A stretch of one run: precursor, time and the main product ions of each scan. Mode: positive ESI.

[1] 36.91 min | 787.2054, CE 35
STRONG (above 30% of base peak): m/z 287.0923

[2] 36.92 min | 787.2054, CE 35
STRONG (above 30% of base peak): m/z 287.0759
MEDIUM (5-30%): m/z 288.0594

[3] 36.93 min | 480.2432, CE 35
STRONG (above 30% of base peak): m/z 295.0387 317.0956 318.2213 422.0572
MEDIUM (5-30%): m/z 248.8823 265.0114 282.7613 294.3486 312.2240 347.0822 349.2218 361.1823 375.2658 403.2888 414.1034 434.1623 435.2678 436.4361 444.0558 444.9308 461.5617 462.2561 463.1733 464.3078 471.0176
WEAK (below 5%): m/z 348.3424 427.0656 433.3156

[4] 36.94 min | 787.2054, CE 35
STRONG (above 30% of base peak): m/z 287.1039

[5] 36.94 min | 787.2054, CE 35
STRONG (above 30% of base peak): m/z 287.0927
MEDIUM (5-30%): m/z 288.1308

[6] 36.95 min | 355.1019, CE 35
STRONG (above 30% of base peak): m/z 162.9803 193.0067
WEAK (below 5%): m/z 145.0226 337.1858

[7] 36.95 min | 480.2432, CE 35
STRONG (above 30% of base peak): m/z 295.0977 317.0696 318.1859 422.0975
MEDIUM (5-30%): m/z 246.7538 259.0831 282.8623 294.3219 300.1942 348.2865 349.2070 398.3539 399.0362 403.2722 413.8519 433.3386 434.1047 444.7077 461.4574 462.3855 463.1138 470.7184
WEAK (below 5%): m/z 231.0825 344.1542 361.3332 377.4051 415.2188 436.2959

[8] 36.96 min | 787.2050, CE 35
STRONG (above 30% of base peak): m/z 287.0533

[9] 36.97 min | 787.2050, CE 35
STRONG (above 30% of base peak): m/z 287.0835
MEDIUM (5-30%): m/z 288.0593

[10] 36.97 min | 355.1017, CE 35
STRONG (above 30% of base peak): m/z 162.9969
MEDIUM (5-30%): m/z 193.0685

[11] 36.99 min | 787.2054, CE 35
STRONG (above 30% of base peak): m/z 287.1072

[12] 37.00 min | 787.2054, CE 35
STRONG (above 30% of base peak): m/z 287.0935
MEDIUM (5-30%): m/z 288.1305

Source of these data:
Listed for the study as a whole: Petroselinum crispum, blank sample
Mass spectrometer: LTQ-FT (Thermo Fisher Scientific)
Sample: organism: Petroselinum crispum; cultivar: Paramount; tissue: shoot; treatment: cultivation shelf grown
Dataset: LC-MS analysis of parsley
